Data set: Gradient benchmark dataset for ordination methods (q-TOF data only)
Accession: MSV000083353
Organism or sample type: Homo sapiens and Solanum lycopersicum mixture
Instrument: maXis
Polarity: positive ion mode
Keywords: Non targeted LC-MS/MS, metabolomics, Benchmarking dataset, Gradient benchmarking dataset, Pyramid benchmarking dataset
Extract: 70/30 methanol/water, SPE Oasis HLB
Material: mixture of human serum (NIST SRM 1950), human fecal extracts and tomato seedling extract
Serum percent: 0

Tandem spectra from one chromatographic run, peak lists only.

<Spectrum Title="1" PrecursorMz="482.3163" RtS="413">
<mz_values>341.303 342.307 310.309 155.011 187.149 98.983 95.086 137.128 311.311 216.064</mz_values>
<intensity_values>100 26 19 13 8 6 4 4 4 3</intensity_values>
</Spectrum>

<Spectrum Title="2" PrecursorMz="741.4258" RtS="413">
<mz_values>339.222 581.415 447.243 227.134 313.275 184.071 123.044 683.443 738.466 151.078</mz_values>
<intensity_values>100 62 56 50 50 45 43 43 42 41</intensity_values>
</Spectrum>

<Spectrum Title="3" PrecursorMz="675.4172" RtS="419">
<mz_values>247.207 103.036 291.229 147.077 165.090 248.205 179.103 184.080 261.223 292.234</mz_values>
<intensity_values>100 98 61 41 37 29 29 27 26 24</intensity_values>
</Spectrum>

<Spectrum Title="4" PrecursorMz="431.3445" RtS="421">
<mz_values>151.075 191.105 205.122 152.078 177.091 192.109 255.208 165.090 123.077 273.222</mz_values>
<intensity_values>100 51 15 14 12 5 4 3 3 2</intensity_values>
</Spectrum>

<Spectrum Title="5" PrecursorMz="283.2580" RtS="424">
<mz_values>107.083 135.115 121.099 149.130 93.068 95.085 109.099 163.149 111.078 139.110</mz_values>
<intensity_values>100 80 75 55 53 46 38 35 31 24</intensity_values>
</Spectrum>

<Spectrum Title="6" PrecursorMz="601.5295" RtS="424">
<mz_values>265.252 247.241 283.263 149.131 163.148 266.255 135.115 177.163 181.158 153.127</mz_values>
<intensity_values>100 78 64 20 19 19 16 16 16 16</intensity_values>
</Spectrum>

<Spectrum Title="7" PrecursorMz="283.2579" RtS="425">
<mz_values>107.084 121.099 135.115 93.068 95.084 149.132 109.100 97.063 111.079 97.100</mz_values>
<intensity_values>100 82 80 67 57 52 48 38 26 26</intensity_values>
</Spectrum>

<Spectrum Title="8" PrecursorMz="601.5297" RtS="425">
<mz_values>265.252 247.241 283.262 149.131 266.255 163.147 153.126 135.115 167.142 177.163</mz_values>
<intensity_values>100 76 66 20 20 18 17 17 16 16</intensity_values>
</Spectrum>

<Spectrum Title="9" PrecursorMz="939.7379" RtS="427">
<mz_values>639.486 357.231 640.490 339.221 375.242 358.234 641.493 340.223 376.247 359.234</mz_values>
<intensity_values>100 46 36 17 9 8 7 3 1 1</intensity_values>
</Spectrum>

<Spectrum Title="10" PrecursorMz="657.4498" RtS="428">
<mz_values>355.193 337.180 339.181 356.195 271.084 338.184 299.114 189.005 357.194 335.165</mz_values>
<intensity_values>100 65 30 21 18 16 16 14 14 13</intensity_values>
</Spectrum>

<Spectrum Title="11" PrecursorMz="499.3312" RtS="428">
<mz_values>335.255 499.339 481.329 336.261 480.322 482.333 497.324 317.241 497.363 187.072</mz_values>
<intensity_values>100 99 36 19 10 10 9 9 8 5</intensity_values>
</Spectrum>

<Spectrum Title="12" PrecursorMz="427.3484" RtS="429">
<mz_values>165.090 205.121 339.218 166.094 137.094 357.229 191.104 149.094 321.208 151.073</mz_values>
<intensity_values>100 18 14 10 7 5 4 3 3 3</intensity_values>
</Spectrum>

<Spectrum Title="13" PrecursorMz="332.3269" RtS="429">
<mz_values>240.269 332.330 91.053 241.268 119.082 117.074 177.090 242.277 149.100 241.241</mz_values>
<intensity_values>100 42 42 12 12 3 2 2 2 2</intensity_values>
</Spectrum>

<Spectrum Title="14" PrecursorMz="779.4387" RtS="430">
<mz_values>184.071 519.292 663.369 501.233 283.262 283.153 218.993 664.375 247.237 520.299</mz_values>
<intensity_values>100 92 82 56 28 25 23 22 21 20</intensity_values>
</Spectrum>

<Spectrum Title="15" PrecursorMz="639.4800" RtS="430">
<mz_values>357.231 339.221 358.233 375.244 321.209 340.223 639.489 359.239 376.240 322.210</mz_values>
<intensity_values>100 79 18 18 15 12 10 4 3 2</intensity_values>
</Spectrum>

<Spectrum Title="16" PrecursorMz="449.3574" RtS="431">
<mz_values>151.075 191.105 205.120 152.078 165.090 177.091 192.112 339.284 123.080 112.998</mz_values>
<intensity_values>100 55 20 13 10 9 6 5 5 5</intensity_values>
</Spectrum>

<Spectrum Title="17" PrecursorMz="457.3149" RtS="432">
<mz_values>165.090 137.057 321.272 339.224 313.277 159.115 205.118 133.103 322.282 317.169</mz_values>
<intensity_values>100 18 16 16 12 9 9 9 8 8</intensity_values>
</Spectrum>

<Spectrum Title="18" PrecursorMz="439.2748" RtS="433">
<mz_values>313.274 155.009 183.040 98.983 127.013 314.279 339.223 201.052 335.189 257.248</mz_values>
<intensity_values>100 70 44 38 22 16 11 10 9 7</intensity_values>
</Spectrum>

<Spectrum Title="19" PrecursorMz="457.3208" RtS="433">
<mz_values>457.328 165.091 321.277 149.092 339.224 455.349 357.227 165.047 322.273 109.096</mz_values>
<intensity_values>100 22 11 8 6 5 4 4 4 4</intensity_values>
</Spectrum>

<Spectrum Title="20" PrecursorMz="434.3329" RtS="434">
<mz_values>289.216 177.090 161.131 271.205 290.220 253.196 150.066 162.134 272.209 138.068</mz_values>
<intensity_values>100 87 83 28 26 21 20 19 16 11</intensity_values>
</Spectrum>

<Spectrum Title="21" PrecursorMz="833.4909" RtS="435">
<mz_values>491.261 831.476 155.066 461.264 492.258 184.064 275.201 583.321 291.204 335.216</mz_values>
<intensity_values>100 98 91 83 75 72 70 67 62 60</intensity_values>
</Spectrum>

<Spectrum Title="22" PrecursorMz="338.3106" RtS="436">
<mz_values>268.299 269.302 254.284 270.306 310.323 193.083 289.165 79.053 311.319 139.072</mz_values>
<intensity_values>100 22 4 3 3 2 1 1 1 1</intensity_values>
</Spectrum>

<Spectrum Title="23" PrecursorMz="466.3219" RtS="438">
<mz_values>294.315 295.317 312.324 165.091 313.330 155.010 392.285 448.313 166.097 98.981</mz_values>
<intensity_values>100 22 21 8 6 6 4 3 2 2</intensity_values>
</Spectrum>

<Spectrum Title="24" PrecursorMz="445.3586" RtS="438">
<mz_values>165.091 166.093 137.095 149.092 165.063 177.088 109.098 121.100 209.087 177.126</mz_values>
<intensity_values>100 11 11 5 3 3 3 3 3 3</intensity_values>
</Spectrum>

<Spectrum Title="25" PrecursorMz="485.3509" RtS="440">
<mz_values>321.276 322.287 160.072 165.089 319.257 143.005 215.177 109.104 81.072 165.123</mz_values>
<intensity_values>100 29 28 16 13 13 13 12 12 12</intensity_values>
</Spectrum>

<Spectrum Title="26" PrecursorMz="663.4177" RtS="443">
<mz_values>605.416 606.426 622.030 305.245 367.174 363.284 262.220 323.187 147.067 249.187</mz_values>
<intensity_values>100 43 34 23 21 21 20 19 15 15</intensity_values>
</Spectrum>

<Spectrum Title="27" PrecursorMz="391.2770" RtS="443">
<mz_values>137.058 177.090 165.090 191.104 163.073 138.062 164.079 109.061 149.022 192.114</mz_values>
<intensity_values>100 75 31 20 20 10 6 6 6 5</intensity_values>
</Spectrum>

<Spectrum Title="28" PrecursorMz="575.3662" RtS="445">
<mz_values>517.374 518.376 184.072 405.221 427.145 163.112</mz_values>
<intensity_values>100 24 18 15 14 14</intensity_values>
</Spectrum>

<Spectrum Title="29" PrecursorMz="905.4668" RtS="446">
<mz_values>443.337 484.352 681.352 440.313 627.257 485.358 441.217 486.368 681.274 183.034</mz_values>
<intensity_values>100 64 60 43 37 36 26 26 25 24</intensity_values>
</Spectrum>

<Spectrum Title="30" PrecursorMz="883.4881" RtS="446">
<mz_values>335.257 541.390 281.177 542.388 207.137 336.256 161.133 189.129 171.114 282.178</mz_values>
<intensity_values>100 98 77 43 32 14 12 12 10 10</intensity_values>
</Spectrum>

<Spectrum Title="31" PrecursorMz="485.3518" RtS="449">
<mz_values>321.275 322.280 186.064 165.090 323.284 128.908 483.342 166.092 187.069 255.121</mz_values>
<intensity_values>100 24 7 6 4 3 3 2 2 2</intensity_values>
</Spectrum>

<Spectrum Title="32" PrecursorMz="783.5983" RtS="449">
<mz_values>485.359 484.352 486.362 487.364 184.071 321.275 483.345 321.243 322.283</mz_values>
<intensity_values>100 40 30 6 4 4 3 1 1</intensity_values>
</Spectrum>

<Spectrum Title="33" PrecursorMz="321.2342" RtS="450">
<mz_values>321.239 217.109 319.305 79.055 245.139 235.122 132.982 225.118 151.113 163.107</mz_values>
<intensity_values>100 10 6 6 6 6 4 4 4 4</intensity_values>
</Spectrum>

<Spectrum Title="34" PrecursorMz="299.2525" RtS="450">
<mz_values>95.084 141.127 123.114 107.083 109.100 105.068 133.101 81.068 119.083 147.116</mz_values>
<intensity_values>100 90 84 60 53 50 40 35 32 29</intensity_values>
</Spectrum>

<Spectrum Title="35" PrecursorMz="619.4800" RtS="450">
<mz_values>321.239 322.243 540.006 323.245 477.990 558.017</mz_values>
<intensity_values>100 20 4 2 1 1</intensity_values>
</Spectrum>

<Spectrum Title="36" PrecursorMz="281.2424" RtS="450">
<mz_values>95.083 105.069 109.100 123.116 107.084 91.053 119.086 81.069 121.099 93.067</mz_values>
<intensity_values>100 49 44 41 36 29 29 27 20 19</intensity_values>
</Spectrum>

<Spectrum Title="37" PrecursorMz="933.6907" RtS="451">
<mz_values>635.455 636.458 355.215 637.461 337.204 373.225 356.219 338.209 374.230</mz_values>
<intensity_values>100 37 27 8 8 7 5 1 1</intensity_values>
</Spectrum>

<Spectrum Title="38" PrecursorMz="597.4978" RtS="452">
<mz_values>299.257 281.247 141.126 253.252 263.236 300.261 245.226 123.115 282.251 235.240</mz_values>
<intensity_values>100 34 30 27 21 19 17 7 7 5</intensity_values>
</Spectrum>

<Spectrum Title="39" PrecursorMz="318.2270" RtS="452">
<mz_values>217.112 165.092 109.100 133.098 219.123 81.069 189.078 123.113 95.085 107.085</mz_values>
<intensity_values>100 99 95 89 86 85 82 80 77 76</intensity_values>
</Spectrum>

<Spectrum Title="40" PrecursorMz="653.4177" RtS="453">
<mz_values>371.187 373.189 215.057 372.191 271.083 353.177 375.185 355.178 289.092 299.114</mz_values>
<intensity_values>100 62 30 26 24 21 17 15 11 11</intensity_values>
</Spectrum>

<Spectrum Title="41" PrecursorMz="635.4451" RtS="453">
<mz_values>355.215 337.204 373.226 356.220 338.208 374.228 357.220 321.237 378.233 337.153</mz_values>
<intensity_values>100 27 22 16 6 4 3 3 3 1</intensity_values>
</Spectrum>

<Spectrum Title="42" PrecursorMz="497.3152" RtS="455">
<mz_values>155.008 98.982 355.209 497.322 197.111 447.242 495.347 229.044 373.223 98.954</mz_values>
<intensity_values>100 40 9 8 6 6 6 5 5 5</intensity_values>
</Spectrum>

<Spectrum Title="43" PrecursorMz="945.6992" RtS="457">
<mz_values>484.352 485.358 486.362 483.343 321.277 487.365</mz_values>
<intensity_values>100 71 11 4 2 2</intensity_values>
</Spectrum>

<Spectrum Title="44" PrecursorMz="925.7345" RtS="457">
<mz_values>165.090 445.369 166.093 446.370 427.356 205.121 339.288 484.352 293.283 461.269</mz_values>
<intensity_values>100 14 11 7 5 4 3 3 3 2</intensity_values>
</Spectrum>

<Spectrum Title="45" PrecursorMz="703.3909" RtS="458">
<mz_values>491.263 184.073 453.211 492.260 454.217 493.263 197.080 235.133 469.298 121.104</mz_values>
<intensity_values>100 61 35 24 21 13 12 11 10 10</intensity_values>
</Spectrum>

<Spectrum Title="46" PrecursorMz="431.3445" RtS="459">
<mz_values>151.073 177.090 203.109 191.109 165.086 135.081 355.209 371.192 109.099 189.091</mz_values>
<intensity_values>100 32 12 9 8 5 5 5 5 4</intensity_values>
</Spectrum>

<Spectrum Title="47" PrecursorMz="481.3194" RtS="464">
<mz_values>165.090 321.277 317.245 166.096 205.120 109.099 137.092 206.132 209.088 153.078</mz_values>
<intensity_values>100 31 19 12 9 6 5 4 4 4</intensity_values>
</Spectrum>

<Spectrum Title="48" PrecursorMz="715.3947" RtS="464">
<mz_values>491.263 184.073 553.325 493.258 712.454 314.194 465.224 393.233 233.186 356.186</mz_values>
<intensity_values>100 55 37 29 26 24 23 23 22 22</intensity_values>
</Spectrum>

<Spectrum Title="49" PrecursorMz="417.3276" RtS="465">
<mz_values>137.058 191.107 165.092 177.089 138.062 151.074 109.064 205.120 166.098 147.117</mz_values>
<intensity_values>100 17 16 13 8 8 8 7 6 5</intensity_values>
</Spectrum>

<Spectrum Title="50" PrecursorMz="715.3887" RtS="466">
<mz_values>491.261 465.211 492.267 121.102 307.228 243.082 247.130 281.179 493.268 308.233</mz_values>
<intensity_values>100 37 25 10 10 10 9 7 6 6</intensity_values>
</Spectrum>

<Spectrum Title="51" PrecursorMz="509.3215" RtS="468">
<mz_values>165.090 245.048 205.122 285.079 206.125 166.093 246.052 286.081 245.009 136.086</mz_values>
<intensity_values>100 95 50 33 9 8 6 6 5 5</intensity_values>
</Spectrum>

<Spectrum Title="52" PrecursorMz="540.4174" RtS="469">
<mz_values>340.320 341.323 283.261 123.116 284.269 102.090 366.339 350.337 197.042 256.263</mz_values>
<intensity_values>100 23 22 13 11 9 5 4 3 2</intensity_values>
</Spectrum>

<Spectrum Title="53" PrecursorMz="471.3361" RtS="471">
<mz_values>471.343 321.279 151.073 469.331 123.042 177.090 213.086 169.089 322.285 151.115</mz_values>
<intensity_values>100 15 5 4 4 3 3 3 2 2</intensity_values>
</Spectrum>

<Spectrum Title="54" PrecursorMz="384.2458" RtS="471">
<mz_values>135.042 161.060 131.048 136.049 173.059 103.053 187.076 123.043 175.071 185.055</mz_values>
<intensity_values>100 17 16 9 6 6 6 5 4 3</intensity_values>
</Spectrum>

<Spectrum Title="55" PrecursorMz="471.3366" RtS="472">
<mz_values>321.274 322.281 151.073 469.324 213.087 161.093 451.289 177.089 244.157 191.113</mz_values>
<intensity_values>100 39 37 24 18 14 13 12 12 11</intensity_values>
</Spectrum>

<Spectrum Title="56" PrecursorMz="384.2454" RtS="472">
<mz_values>135.042 131.047 161.058 136.048 187.076 283.169 123.044 175.074 103.054 149.059</mz_values>
<intensity_values>100 23 11 8 6 5 5 5 4 4</intensity_values>
</Spectrum>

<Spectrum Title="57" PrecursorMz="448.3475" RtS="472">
<mz_values>191.106 164.082 189.092 192.109 152.083 151.075 165.088 135.080 430.342 163.075</mz_values>
<intensity_values>100 29 16 13 10 10 4 4 3 3</intensity_values>
</Spectrum>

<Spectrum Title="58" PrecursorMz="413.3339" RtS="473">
<mz_values>151.074 191.106 177.089 205.121 217.124 203.106 152.076 190.095 189.091 188.082</mz_values>
<intensity_values>100 50 45 37 23 18 11 10 10 10</intensity_values>
</Spectrum>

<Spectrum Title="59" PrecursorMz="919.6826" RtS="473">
<mz_values>471.344 472.348 470.336 473.350 917.678 321.275 469.331 213.089 471.233</mz_values>
<intensity_values>100 30 28 5 4 2 2 2 1</intensity_values>
</Spectrum>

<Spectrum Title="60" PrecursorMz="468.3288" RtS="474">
<mz_values>151.073 321.279 191.108 213.087 95.083 205.120 165.090 217.120 203.106 177.158</mz_values>
<intensity_values>100 51 26 22 20 19 14 13 12 12</intensity_values>
</Spectrum>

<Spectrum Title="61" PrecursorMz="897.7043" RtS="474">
<mz_values>431.353 151.075 432.357 413.343 191.106 217.122 471.340 177.090 231.138 205.122</mz_values>
<intensity_values>100 28 24 11 10 9 7 6 6 6</intensity_values>
</Spectrum>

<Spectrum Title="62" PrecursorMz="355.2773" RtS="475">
<mz_values>119.084 109.097 175.146 95.083 353.350 137.096 283.310 97.062 105.063 147.116</mz_values>
<intensity_values>100 82 82 79 60 57 40 38 36 35</intensity_values>
</Spectrum>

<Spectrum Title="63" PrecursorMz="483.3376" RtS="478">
<mz_values>483.342 319.259 320.267 481.344 209.081 81.032 321.278 179.071 177.153 214.130</mz_values>
<intensity_values>100 66 13 8 8 7 7 6 6 6</intensity_values>
</Spectrum>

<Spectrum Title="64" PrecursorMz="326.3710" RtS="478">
<mz_values>186.222 187.224 200.001</mz_values>
<intensity_values>100 21 10</intensity_values>
</Spectrum>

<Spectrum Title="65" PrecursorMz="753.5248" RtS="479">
<mz_values>592.436 593.434 610.441 184.071 594.449 328.155 717.512 608.431 611.449 425.339</mz_values>
<intensity_values>100 38 18 9 8 8 8 8 6 5</intensity_values>
</Spectrum>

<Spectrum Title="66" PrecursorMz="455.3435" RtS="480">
<mz_values>173.105 201.163 187.149 119.084 203.181 161.134 173.075 189.161 135.111 247.170</mz_values>
<intensity_values>100 37 16 15 14 13 12 12 10 10</intensity_values>
</Spectrum>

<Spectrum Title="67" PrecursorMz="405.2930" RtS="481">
<mz_values>151.075 191.105 152.080 123.075 205.124 150.067 386.278 111.045 182.954 189.126</mz_values>
<intensity_values>100 19 11 5 5 3 3 3 3 3</intensity_values>
</Spectrum>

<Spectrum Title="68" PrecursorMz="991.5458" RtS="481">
<mz_values>991.560 681.346 671.350 151.077 648.237 989.552 714.338 211.090 111.118 909.460</mz_values>
<intensity_values>100 12 8 5 5 5 5 5 5 5</intensity_values>
</Spectrum>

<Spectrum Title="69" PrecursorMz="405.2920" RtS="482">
<mz_values>151.074 191.106 152.078 205.124 123.080 177.090 150.065 192.110 173.093 387.289</mz_values>
<intensity_values>100 17 10 4 4 3 2 2 2 1</intensity_values>
</Spectrum>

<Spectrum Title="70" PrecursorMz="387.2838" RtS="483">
<mz_values>191.106 151.074 177.089 205.121 175.111 176.085 189.127 192.108 163.109 159.112</mz_values>
<intensity_values>100 36 26 21 15 11 10 9 9 8</intensity_values>
</Spectrum>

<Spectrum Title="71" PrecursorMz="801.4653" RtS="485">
<mz_values>801.475 491.260 799.459 485.343 283.012 341.157 315.235 153.055 91.052 337.244</mz_values>
<intensity_values>100 23 7 7 6 6 5 5 5 5</intensity_values>
</Spectrum>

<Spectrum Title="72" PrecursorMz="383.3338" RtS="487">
<mz_values>173.104 187.124 151.111 381.324 129.051 174.110 215.155 364.311 179.065 212.133</mz_values>
<intensity_values>100 26 18 17 16 15 13 13 13 12</intensity_values>
</Spectrum>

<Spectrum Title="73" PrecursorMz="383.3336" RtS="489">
<mz_values>173.106 160.097 174.110 313.204 135.114 364.329 381.327 135.043 285.235 151.078</mz_values>
<intensity_values>100 46 21 17 17 15 15 15 13 12</intensity_values>
</Spectrum>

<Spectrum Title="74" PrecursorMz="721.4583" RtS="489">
<mz_values>184.078 141.099 269.165 337.200 209.074 557.365 369.252 275.198 367.125 719.418</mz_values>
<intensity_values>100 99 72 66 64 63 62 61 56 55</intensity_values>
</Spectrum>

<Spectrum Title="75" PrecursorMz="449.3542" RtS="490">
<mz_values>151.075 191.107 177.090 205.122 165.090 152.077 178.093 189.091 206.128 192.110</mz_values>
<intensity_values>100 68 47 36 27 11 9 8 7 7</intensity_values>
</Spectrum>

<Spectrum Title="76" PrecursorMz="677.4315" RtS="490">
<mz_values>184.074 181.123 185.077 337.198 343.219 321.250 619.448 95.082 87.103 675.450</mz_values>
<intensity_values>100 32 25 24 16 15 14 14 14 14</intensity_values>
</Spectrum>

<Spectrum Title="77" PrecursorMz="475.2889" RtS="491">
<mz_values>251.048 307.109 363.175 308.115 252.051 364.174 473.341 105.070 81.069 98.977</mz_values>
<intensity_values>100 70 40 14 10 8 5 5 4 4</intensity_values>
</Spectrum>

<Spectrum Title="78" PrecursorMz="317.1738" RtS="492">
<mz_values>110.974 147.116 245.107 187.075 141.026 167.010 297.148 257.108 305.043 146.997</mz_values>
<intensity_values>100 87 80 76 76 75 72 69 66 62</intensity_values>
</Spectrum>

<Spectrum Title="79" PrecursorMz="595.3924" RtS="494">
<mz_values>317.178 335.190 318.182 336.190 358.203 317.107 335.127 319.181 337.186 353.199</mz_values>
<intensity_values>100 46 21 8 4 2 2 1 1 1</intensity_values>
</Spectrum>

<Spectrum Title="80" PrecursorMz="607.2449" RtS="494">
<mz_values>607.253 579.258 547.238 519.235 580.265 548.233 332.144 333.146 520.240 605.429</mz_values>
<intensity_values>100 23 20 14 10 10 8 7 7 6</intensity_values>
</Spectrum>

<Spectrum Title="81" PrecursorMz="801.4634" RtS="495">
<mz_values>491.260 333.204 551.277 492.263 520.271 335.182 184.076 552.293 307.230 798.451</mz_values>
<intensity_values>100 54 47 40 21 15 15 13 13 13</intensity_values>
</Spectrum>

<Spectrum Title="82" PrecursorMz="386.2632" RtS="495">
<mz_values>135.043 161.058 136.047 383.341 313.176 384.348 131.051 107.088 175.071 121.064</mz_values>
<intensity_values>100 14 11 11 10 10 6 5 5 4</intensity_values>
</Spectrum>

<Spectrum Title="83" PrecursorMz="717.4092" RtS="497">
<mz_values>519.295 439.192 715.491 440.183 520.307 519.248 338.137 184.068 185.037 566.462</mz_values>
<intensity_values>100 92 28 24 24 23 21 21 21 21</intensity_values>
</Spectrum>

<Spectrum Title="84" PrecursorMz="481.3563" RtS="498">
<mz_values>225.087 397.306 319.260 479.350 451.356 239.040 383.331 226.090 149.099 300.864</mz_values>
<intensity_values>100 25 22 19 18 13 13 11 10 10</intensity_values>
</Spectrum>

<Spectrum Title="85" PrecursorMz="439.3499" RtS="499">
<mz_values>203.179 189.163 191.178 201.162 121.099 133.100 147.116 119.081 175.148 177.167</mz_values>
<intensity_values>100 97 41 38 30 28 27 25 24 21</intensity_values>
</Spectrum>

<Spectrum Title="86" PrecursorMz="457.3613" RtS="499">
<mz_values>203.178 191.178 189.162 249.184 121.100 204.182 119.086 133.101 231.211 163.147</mz_values>
<intensity_values>100 56 32 16 14 13 13 12 11 10</intensity_values>
</Spectrum>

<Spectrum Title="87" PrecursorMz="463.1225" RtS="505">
<mz_values>225.042 299.061 223.062 165.089 300.060 281.050 203.106 285.009 226.043 301.058</mz_values>
<intensity_values>100 92 42 32 28 25 23 18 16 14</intensity_values>
</Spectrum>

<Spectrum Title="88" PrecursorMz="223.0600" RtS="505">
<mz_values>209.011 207.034 191.002 211.005 210.003 208.030 192.995 217.863 167.966 120.079</mz_values>
<intensity_values>100 52 35 32 31 23 18 17 15 15</intensity_values>
</Spectrum>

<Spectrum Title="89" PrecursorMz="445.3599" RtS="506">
<mz_values>165.090 203.106 166.093 137.095 177.091 189.091 149.094 191.105 217.121 204.111</mz_values>
<intensity_values>100 18 11 7 7 4 4 3 2 2</intensity_values>
</Spectrum>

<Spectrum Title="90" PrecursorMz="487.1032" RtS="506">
<mz_values>485.357 485.112 485.295 321.272 165.091 484.355 305.076 95.076 145.055 209.079</mz_values>
<intensity_values>100 33 4 4 3 2 2 2 2 2</intensity_values>
</Spectrum>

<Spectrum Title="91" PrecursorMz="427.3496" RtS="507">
<mz_values>165.091 203.104 189.093 149.094 204.109 177.090 151.075 231.136 191.108 217.122</mz_values>
<intensity_values>100 92 23 19 16 15 13 13 12 10</intensity_values>
</Spectrum>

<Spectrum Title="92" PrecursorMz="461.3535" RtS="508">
<mz_values>165.090 203.104 299.062 225.043 205.120 191.108 191.065 166.094 223.062 281.050</mz_values>
<intensity_values>100 82 38 32 21 20 19 17 14 12</intensity_values>
</Spectrum>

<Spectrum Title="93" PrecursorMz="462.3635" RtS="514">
<mz_values>205.121 165.091 203.109 206.128 178.096 166.096 149.098 299.058 164.080 187.112</mz_values>
<intensity_values>100 36 14 14 11 9 7 6 6 5</intensity_values>
</Spectrum>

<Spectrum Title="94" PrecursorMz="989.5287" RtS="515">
<mz_values>989.540 682.355 681.343</mz_values>
<intensity_values>100 6 5</intensity_values>
</Spectrum>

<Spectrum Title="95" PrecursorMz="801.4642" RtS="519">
<mz_values>801.475 311.188 799.494 519.302 523.245 524.260 799.458 293.184 184.079 341.274</mz_values>
<intensity_values>100 15 12 10 9 9 9 6 5 5</intensity_values>
</Spectrum>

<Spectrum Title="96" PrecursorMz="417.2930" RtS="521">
<mz_values>165.090 205.122 177.090 191.107 166.093 203.105 137.095 149.095 164.083 189.091</mz_values>
<intensity_values>100 12 11 9 8 7 6 5 5 4</intensity_values>
</Spectrum>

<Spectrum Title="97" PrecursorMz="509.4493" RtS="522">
<mz_values>237.223 219.209 256.261 135.115 149.130 142.024 121.097 283.259 177.161 163.149</mz_values>
<intensity_values>100 78 38 35 35 35 33 30 24 24</intensity_values>
</Spectrum>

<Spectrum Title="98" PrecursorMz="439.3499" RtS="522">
<mz_values>203.178 189.162 191.178 149.133 205.194 201.163 133.100 147.116 277.214 121.099</mz_values>
<intensity_values>100 55 44 18 17 15 15 15 13 13</intensity_values>
</Spectrum>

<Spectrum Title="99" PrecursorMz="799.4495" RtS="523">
<mz_values>799.458 311.188 491.263 519.288 492.262 549.272 523.252 331.186 329.201 293.185</mz_values>
<intensity_values>100 26 15 10 8 8 8 5 5 5</intensity_values>
</Spectrum>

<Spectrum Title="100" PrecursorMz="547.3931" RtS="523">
<mz_values>311.189 293.178 312.190 329.200 531.283 311.152 515.271 294.175 253.109 211.100</mz_values>
<intensity_values>100 27 20 19 10 8 5 5 4 3</intensity_values>
</Spectrum>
